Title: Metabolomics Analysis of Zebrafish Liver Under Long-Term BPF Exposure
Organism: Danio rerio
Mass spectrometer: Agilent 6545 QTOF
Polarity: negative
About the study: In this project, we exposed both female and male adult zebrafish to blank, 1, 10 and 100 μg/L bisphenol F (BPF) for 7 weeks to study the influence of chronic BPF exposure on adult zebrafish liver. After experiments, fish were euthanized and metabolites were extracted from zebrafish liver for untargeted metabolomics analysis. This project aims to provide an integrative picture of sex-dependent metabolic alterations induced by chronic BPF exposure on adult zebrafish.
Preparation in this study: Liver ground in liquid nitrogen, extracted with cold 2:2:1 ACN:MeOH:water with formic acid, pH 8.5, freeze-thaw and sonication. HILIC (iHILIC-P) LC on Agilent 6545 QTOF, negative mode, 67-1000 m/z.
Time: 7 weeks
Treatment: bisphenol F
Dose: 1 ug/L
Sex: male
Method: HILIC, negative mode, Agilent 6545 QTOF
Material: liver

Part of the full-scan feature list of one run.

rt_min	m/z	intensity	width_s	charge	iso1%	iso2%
3.30	237.1	7.7e2	97	-	-	-
3.30	400.1	4.3e2	14	-	-	-
3.33	77.0	8.2e2	131	-	-	-
3.33	127.0	6.8e2	22	-	-	-
3.35	145.0	1.4e3	21	-	-	-
3.35	135.0	7.3e2	10	-	-	-
3.35	143.1	4.7e2	9	-	-	-
3.36	177.0	2.0e3	19	-	-	-
3.36	351.0	5.2e2	19	-	-	-
3.40	87.0	5.7e2	13	-	-	-
3.40	97.0	5.1e2	34	-	-	-
3.41	101.1	4.1e2	10	-	-	-
3.43	160.1	4.8e2	26	-	-	-
3.45	166.1	3.1e3	136	-	-	-
3.46	157.1	6.1e2	32	-	-	-
3.50	143.1	4.9e2	9	-	-	-
3.50	87.0	4.7e2	27	-	-	-
3.51	73.0	7.5e2	23	-	-	-
3.61	326.0	1.7e3	22	1	21	-
3.65	152.0	4.5e4	27	-	-	-
3.65	143.1	4.1e2	7	-	-	-
3.66	154.0	1.6e3	29	-	-	-
3.66	403.9	4.4e2	22	-	-	-
3.73	153.0	1.5e3	30	-	-	-
3.73	115.1	7.2e2	31	-	-	-
3.73	80.0	5.1e2	37	-	-	-
3.78	344.0	2.3e3	17	1	14	-
3.78	143.1	4.6e2	12	-	-	-
3.81	85.0	4.3e2	16	-	-	-
3.85	111.0	6.2e2	19	-	-	-
3.86	129.0	1.9e3	25	-	-	-
3.86	227.0	1.6e3	18	-	-	-
3.86	173.0	1.4e3	21	-	-	-
3.86	229.0	6.5e2	21	-	-	-
3.86	143.1	4.4e2	28	-	-	-
3.88	164.1	1.4e3	14	-	-	-
3.89	99.0	1.4e3	19	-	-	-
3.98	293.2	5.5e2	121	-	-	-
3.98	254.0	5.2e2	33	-	-	-
4.03	169.1	1.1e3	23	-	-	-
4.04	178.1	3.8e3	9	-	-	-
4.06	116.1	1.8e3	9	-	-	-
4.08	353.2	1.8e3	9	-	-	-
4.08	707.3	1.7e3	8	1	38	-
4.08	162.1	6.6e2	9	-	-	-
4.08	384.2	5.8e2	7	-	-	-
4.09	353.7	7.1e2	8	-	-	-
4.13	267.1	6.9e3	10	1	10	-
4.14	135.0	4.9e3	9	-	-	-
4.14	130.1	4.1e3	11	-	-	-
4.16	158.1	1.4e3	11	-	-	-
4.16	470.2	5.5e2	9	-	-	-
4.18	160.1	2.0e3	10	-	-	-
4.18	202.1	1.1e3	11	-	-	-
4.18	264.1	8.9e2	11	-	-	-
4.18	144.1	8.2e2	10	-	-	-
4.18	204.1	6.9e2	12	-	-	-
4.21	188.1	4.9e2	13	-	-	-
4.26	126.0	4.4e2	5	-	-	-
4.28	320.1	2.4e3	12	1	15	-
4.29	256.1	4.2e2	43	-	-	-
4.31	537.7	4.5e2	7	-	-	-
4.34	126.0	5.6e2	5	-	-	-
4.34	346.1	4.2e2	10	-	-	-
4.41	376.9	4.9e2	20	-	-	-
4.43	317.0	8.4e2	24	-	-	-
4.43	126.0	7.6e2	13	-	-	-
4.44	299.0	2.0e3	20	-	-	-
4.48	343.1	6.8e2	7	-	-	-
4.48	206.1	4.9e2	6	-	-	-
4.49	91.0	2.1e3	22	-	-	-
4.51	236.1	4.2e2	7	-	-	-
4.52	125.0	3.5e4	21	-	-	-
4.52	128.0	7.8e3	5	1	6	-
4.52	80.0	8.2e2	22	-	-	-
4.54	196.1	1.7e3	7	-	-	-
4.54	127.0	1.2e3	20	-	-	-
4.54	315.0	9.5e2	5	-	-	-
4.56	146.0	2.1e3	7	-	-	-
4.56	138.0	1.1e3	7	-	-	-
4.56	144.0	5.8e2	5	-	-	-
4.57	189.0	1.3e4	6	1	7	-
4.57	179.1	4.3e3	6	-	-	-
4.57	150.0	4.6e2	7	-	-	-
4.57	209.0	4.3e2	7	-	-	-
4.59	151.0	8.1e2	10	-	-	-
4.59	218.0	6.0e2	6	-	-	-
4.59	187.1	5.8e2	6	-	-	-
4.59	181.0	4.4e2	4	-	-	-
4.61	148.0	1.5e3	7	-	-	-
4.61	306.1	6.5e2	8	-	-	-
4.64	91.0	3.8e3	93	-	-	-
4.66	203.1	9.4e2	8	-	-	-
4.67	252.9	3.5e3	8	-	-	-
4.67	270.9	2.6e3	9	-	-	-
4.67	272.9	2.4e3	8	-	-	-
4.67	332.9	7.5e2	7	-	-	-
4.69	80.9	7.7e3	8	-	-	-
4.69	78.9	6.8e3	8	-	-	-
4.69	254.9	3.4e3	8	1	10	-
4.69	142.9	8.6e2	7	-	-	-
4.69	140.9	7.9e2	6	-	-	-
4.69	330.9	5.7e2	7	-	-	-
4.69	157.1	4.5e2	15	-	-	-
4.74	202.1	5.5e2	9	-	-	-
4.76	171.0	9.0e2	20	-	-	-
4.77	211.0	2.7e3	4	-	-	-
4.77	336.9	5.0e2	16	-	-	-
4.79	153.0	8.8e2	6	-	-	-
4.79	154.9	6.8e2	8	-	-	-
4.81	173.0	3.9e3	9	1	12	9
4.81	215.1	4.8e2	18	-	-	-
4.81	327.0	4.5e2	5	-	-	-
4.82	146.1	7.2e2	6	-	-	-
4.84	105.0	6.3e2	7	-	-	-
4.84	209.0	4.5e2	13	-	-	-
4.87	171.1	1.7e3	9	-	-	-
4.89	173.1	4.7e2	11	-	-	-
4.89	288.9	4.3e2	12	-	-	-
4.91	208.9	6.2e3	13	1	11	-
4.91	123.9	7.4e2	17	-	-	-
4.91	246.1	6.7e2	10	-	-	-
4.91	348.9	5.8e2	13	-	-	-
4.92	227.0	4.3e3	15	-	-	-
4.92	210.9	2.7e3	14	1	14	-
4.92	116.1	1.6e3	9	-	-	-
4.92	229.0	1.5e3	15	-	-	-
4.92	286.9	9.6e2	13	-	-	-
4.92	143.1	4.3e2	22	-	-	-
4.94	97.0	8.9e3	8	-	-	-
4.94	99.0	3.1e3	8	-	-	-
4.94	132.0	9.0e2	8	-	-	-
4.94	197.8	6.0e2	5	-	-	-
4.94	132.9	5.4e2	9	-	-	-
4.94	195.8	5.0e2	5	-	-	-
4.94	131.0	5.0e2	12	-	-	-
4.94	134.9	4.9e2	8	-	-	-
4.94	256.0	4.4e2	7	-	-	-
4.96	134.9	7.5e2	8	-	-	-
4.97	212.0	5.7e2	9	-	-	-
4.99	114.1	1.8e3	9	-	-	-
4.99	346.9	7.0e2	13	-	-	-
4.99	125.9	5.1e2	17	-	-	-
4.99	149.0	5.0e2	9	-	-	-
5.01	282.1	1.2e3	9	-	-	-
5.06	157.0	7.5e2	9	-	-	-
5.06	163.0	5.8e2	11	-	-	-
5.06	184.1	5.0e2	105	-	-	-
5.07	135.0	2.8e3	9	-	-	-
5.09	138.0	2.0e3	10	-	-	-
5.09	312.0	4.8e2	6	-	-	-
5.11	129.0	1.2e3	62	-	-	-
5.11	169.1	4.2e2	23	-	-	-
5.12	173.0	8.6e3	27	1	6	-
5.12	194.9	1.6e3	52	-	-	-
5.12	89.0	4.1e2	16	-	-	-
5.15	232.9	8.6e2	22	-	-	-
5.17	310.1	1.3e3	8	1	25	-
5.19	154.9	9.7e2	27	-	-	-
5.19	192.0	5.2e2	9	-	-	-
5.20	337.9	1.6e3	97	-	-	-
5.20	88.0	5.6e2	8	-	-	-
5.20	339.9	5.6e2	97	-	-	-
5.22	179.1	1.4e3	8	-	-	-
5.22	131.0	5.2e2	7	-	-	-
5.22	175.0	5.1e2	26	-	-	-
5.24	174.0	7.5e2	20	-	-	-
5.24	305.0	5.0e2	6	-	-	-
5.25	171.0	6.0e2	69	-	-	-
5.27	157.1	4.3e2	20	-	-	-
5.30	173.0	5.0e3	28	-	-	-
5.30	140.1	4.1e2	45	-	-	-
5.34	165.0	1.7e3	10	-	-	-
5.34	354.0	9.4e2	9	-	-	-
5.35	180.1	2.3e3	8	-	-	-
5.40	252.1	1.7e3	9	-	-	-
5.42	135.0	2.5e4	9	1	4	-
5.42	309.0	1.6e3	8	-	-	-
5.42	239.0	7.5e2	9	-	-	-
5.42	145.0	5.8e2	13	-	-	-
5.42	87.0	4.6e2	60	-	-	-
5.44	327.1	1.1e3	9	-	-	-
5.44	335.0	6.1e2	11	-	-	-
5.45	168.1	1.4e3	4	-	-	-
5.47	342.0	8.7e2	6	-	-	-
5.49	95.0	1.3e4	102	1	7	-
5.50	167.0	4.6e3	7	-	-	-
5.52	102.1	5.4e2	25	-	-	-
5.52	335.1	5.1e2	5	-	-	-
5.54	377.0	5.6e2	5	-	-	-
5.57	395.1	2.2e3	13	1	17	-
5.57	278.1	9.4e2	9	-	-	-
5.57	154.0	5.2e2	13	-	-	-
5.59	403.0	1.4e3	10	1	21	-
5.59	385.0	5.1e2	9	-	-	-
5.59	407.1	4.9e2	5	-	-	-
5.59	185.0	4.5e2	8	-	-	-
5.60	415.1	2.2e3	7	1	21	-
5.60	414.1	5.8e2	5	-	-	-
5.60	283.3	5.3e2	25	-	-	-
5.62	203.1	2.1e5	10	1	5	1
5.62	99.0	2.1e3	12	-	-	-
5.62	171.0	1.3e3	11	-	-	-
5.64	391.1	4.1e3	7	1	15	-
5.64	383.1	3.8e3	8	1	13	-
5.64	390.1	1.1e3	7	-	-	-
5.64	487.1	6.3e2	7	-	-	-
5.65	104.0	4.2e3	48	-	-	-
5.67	113.0	2.2e3	7	-	-	-
5.67	242.1	4.5e2	21	-	-	-
5.69	161.0	2.1e3	9	-	-	-
5.72	116.9	1.2e3	58	-	-	-
5.72	173.1	4.7e2	7	-	-	-
5.74	191.0	2.1e3	61	-	-	-
5.74	175.0	1.1e3	5	-	-	-
5.74	463.1	4.5e2	20	-	-	-
5.75	245.0	1.1e4	8	1	7	-
5.77	190.0	4.6e2	19	-	-	-
5.80	784.2	9.3e2	8	-	-	-
5.80	209.0	8.5e2	22	-	-	-
5.83	173.0	1.3e3	14	-	-	-
5.85	195.1	4.5e3	8	-	-	-
5.85	361.0	1.6e3	20	-	-	-
5.87	217.0	1.1e3	23	-	-	-
5.88	215.0	3.7e3	23	-	-	-
5.88	165.0	1.5e3	6	-	-	-
5.88	225.1	5.5e2	21	-	-	-
5.88	107.0	4.1e2	16	-	-	-
5.90	359.1	6.4e3	10	1	14	-
5.90	161.0	3.2e3	16	1	9	-
5.90	101.0	2.6e3	22	-	-	-
5.90	143.0	2.0e3	8	-	-	-
5.90	283.0	9.6e2	22	-	-	-
5.90	85.0	5.0e2	15	-	-	-
5.92	179.1	2.2e4	18	1	6	1
5.92	89.0	1.3e4	22	1	4	-
5.92	119.0	6.5e3	24	1	6	-
5.92	113.0	3.5e3	18	-	-	-
5.92	71.0	3.5e3	23	-	-	-
5.92	367.1	3.5e3	9	1	15	-
5.92	547.2	1.7e3	7	-	-	-
5.92	147.0	1.3e3	55	-	-	-
5.92	366.1	8.1e2	21	-	-	-
5.92	349.2	4.9e2	17	-	-	-
5.93	131.0	8.2e2	25	-	-	-
5.93	149.0	8.2e2	20	-	-	-
5.93	204.1	7.4e2	5	-	-	-
5.95	165.0	2.0e3	6	-	-	-
5.95	128.0	1.3e3	8	-	-	-
5.95	172.0	5.2e2	6	-	-	-
5.97	118.1	1.0e4	6	-	-	-
5.97	298.1	8.5e3	5	1	10	-
5.97	160.1	1.3e3	7	-	-	-
5.97	383.1	1.1e3	7	-	-	-
5.97	191.1	4.4e2	6	-	-	-
5.97	310.1	4.1e2	4	-	-	-
5.98	174.0	2.6e3	12	-	-	-
5.98	310.1	1.2e3	4	-	-	-
6.02	304.1	3.1e3	5	-	-	-
6.02	87.0	1.5e3	16	-	-	-
6.03	175.0	9.9e4	8	1	4	1
6.03	130.1	4.2e3	8	-	-	-
6.03	115.0	1.3e3	10	-	-	-
6.05	88.0	6.8e3	8	-	-	-
6.05	351.1	3.8e3	6	1	15	-
6.07	124.0	9.8e4	4	-	-	-
6.08	300.0	5.9e3	9	1	9	-
6.13	124.0	2.8e5	9	1	2	3
6.13	80.0	6.4e3	10	-	-	-
6.13	168.0	5.9e2	8	-	-	-
6.15	249.0	1.7e4	8	1	5	7
6.15	499.1	1.2e3	11	-	-	-
6.15	624.1	5.8e2	14	-	-	-
6.17	318.1	1.2e3	10	-	-	-
6.18	874.1	6.1e2	13	-	-	-
6.18	999.1	4.4e2	10	-	-	-
6.18	381.1	4.0e2	5	-	-	-
6.20	171.0	1.1e3	9	-	-	-
6.22	195.0	1.3e3	5	-	-	-
6.23	749.1	5.6e2	14	-	-	-
6.32	279.1	1.0e3	9	-	-	-
6.33	298.0	3.2e3	8	1	15	-
6.33	808.1	1.7e3	7	1	33	-
6.33	403.6	1.2e3	8	-	-	-
6.33	209.0	5.9e2	7	-	-	-
6.33	271.0	5.6e2	6	-	-	-
6.33	376.0	4.6e2	4	-	-	-
6.35	116.9	9.4e2	22	-	-	-
6.35	255.2	9.3e2	585	-	-	-
6.37	194.9	1.2e3	26	-	-	-
6.38	165.0	4.2e2	14	-	-	-
6.40	195.1	4.5e3	11	-	-	-
6.40	270.1	4.7e2	4	-	-	-
6.43	154.1	5.6e3	15	1	7	-
6.43	252.1	4.8e2	6	-	-	-
6.45	145.1	2.6e4	8	1	5	-
6.45	319.0	1.8e3	11	1	14	-
6.45	291.1	1.2e3	7	-	-	-
6.45	127.1	9.3e2	7	-	-	-
6.45	313.1	8.0e2	8	-	-	-
6.45	365.1	5.9e2	9	-	-	-
6.51	205.0	1.1e3	8	-	-	-
6.55	337.1	9.6e2	10	-	-	-
6.55	113.0	4.3e2	7	-	-	-
6.56	305.0	7.7e2	8	-	-	-
6.58	173.0	3.1e3	12	1	10	-
6.58	154.9	7.3e2	18	-	-	-
6.58	97.0	5.1e2	43	-	-	-
6.58	473.2	4.8e2	6	-	-	-
6.58	232.9	4.5e2	17	-	-	-
6.60	131.0	7.6e3	7	1	6	-
6.60	341.1	6.8e2	10	-	-	-
6.60	179.1	5.1e2	19	-	-	-
6.61	191.0	3.6e3	16	-	-	-
6.61	161.0	1.8e3	8	-	-	-
6.61	129.0	1.5e3	14	-	-	-
6.61	209.0	1.4e3	12	-	-	-
6.61	664.1	1.4e3	8	1	21	-
6.61	87.0	1.0e3	8	-	-	-
6.63	147.0	2.3e3	26	-	-	-
6.63	104.0	1.5e3	7	-	-	-
6.63	286.1	1.1e3	7	-	-	-
6.66	424.0	1.3e3	5	-	-	-
6.66	520.0	6.7e2	4	-	-	-
6.66	502.0	4.8e2	4	-	-	-
6.66	175.0	4.1e2	5	-	-	-
6.68	693.1	1.5e3	6	1	22	-
6.68	688.2	8.9e2	6	-	-	-
6.70	346.1	2.9e4	8	1	9	1
6.70	458.0	9.7e2	5	-	-	-
6.70	266.9	5.4e2	5	-	-	-
6.70	189.0	4.9e2	5	-	-	-
6.71	173.0	7.1e2	8	-	-	-
6.73	111.0	2.7e3	8	-	-	-
6.73	653.1	1.9e3	6	1	22	-
6.73	79.0	1.4e3	8	-	-	-
6.73	418.1	6.1e2	5	-	-	-
6.76	306.1	4.1e4	8	1	8	3
6.76	613.2	6.4e2	6	-	-	-
6.81	766.1	4.2e2	6	-	-	-
6.83	146.0	4.9e4	10	1	4	1
6.83	102.1	2.3e3	10	-	-	-
6.83	128.0	1.1e3	9	-	-	-
6.85	662.1	5.1e3	9	1	23	-
6.85	540.1	1.7e3	8	1	25	-
6.85	382.6	4.1e2	5	-	-	-
6.86	488.2	1.9e3	10	1	20	-
6.86	293.1	1.2e3	8	-	-	-
6.86	809.2	6.3e2	7	-	-	-
6.88	174.1	1.1e3	5	-	-	-
6.88	214.1	8.1e2	7	-	-	-
6.90	321.1	4.6e2	6	-	-	-
6.93	268.1	2.5e3	7	-	-	-
6.93	320.0	7.9e2	5	-	-	-
6.95	174.0	6.8e3	7	1	6	-
6.96	133.0	1.2e3	4	-	-	-
6.96	101.0	4.5e2	83	-	-	-
7.00	265.1	4.8e2	4	-	-	-
7.01	88.0	1.8e3	11	-	-	-
7.01	91.0	1.8e3	13	-	-	-
7.01	224.0	1.3e3	7	-	-	-
7.03	132.0	3.9e4	11	-	-	-
7.05	103.0	6.4e2	24	-	-	-
7.06	244.1	1.7e3	9	-	-	-
7.06	115.1	5.6e2	76	-	-	-
7.06	182.1	4.4e2	6	-	-	-
7.08	97.0	2.0e3	8	-	-	-
7.08	168.0	9.9e2	9	-	-	-
7.09	154.1	9.5e2	9	-	-	-
7.11	179.1	1.4e3	9	-	-	-
7.11	162.0	9.4e2	9	-	-	-
7.11	166.1	5.2e2	75	-	-	-
7.13	117.0	2.6e3	8	-	-	-
7.13	91.0	1.6e3	14	-	-	-
7.14	209.0	4.5e2	6	-	-	-
7.16	171.0	5.7e3	7	-	-	-
7.16	79.0	4.7e2	13	-	-	-
7.18	327.0	8.5e2	6	-	-	-
7.18	345.0	4.5e2	4	-	-	-
7.19	194.9	1.2e3	36	-	-	-
7.19	229.0	4.8e2	6	-	-	-
7.19	193.0	4.5e2	13	-	-	-
7.21	147.0	3.1e3	10	-	-	-
7.21	536.1	4.8e2	4	-	-	-
7.21	495.0	4.4e2	5	-	-	-
7.23	323.0	3.9e3	8	1	13	-
7.23	558.1	1.2e3	7	-	-	-
7.23	401.0	5.2e2	9	-	-	-
7.26	145.0	1.1e4	8	1	4	-
7.26	101.0	2.2e3	8	-	-	-
7.28	173.0	1.5e3	24	-	-	-
7.29	83.0	5.6e2	45	-	-	-
7.31	116.9	8.6e2	29	-	-	-
7.36	91.0	1.8e3	13	-	-	-
7.38	606.1	8.9e3	7	1	17	4
7.39	210.0	5.6e2	6	-	-	-
7.43	347.0	7.8e3	8	1	11	-
7.43	426.0	4.5e3	9	1	12	-
7.43	503.2	2.0e3	18	1	21	-
7.44	341.1	1.0e3	19	-	-	-
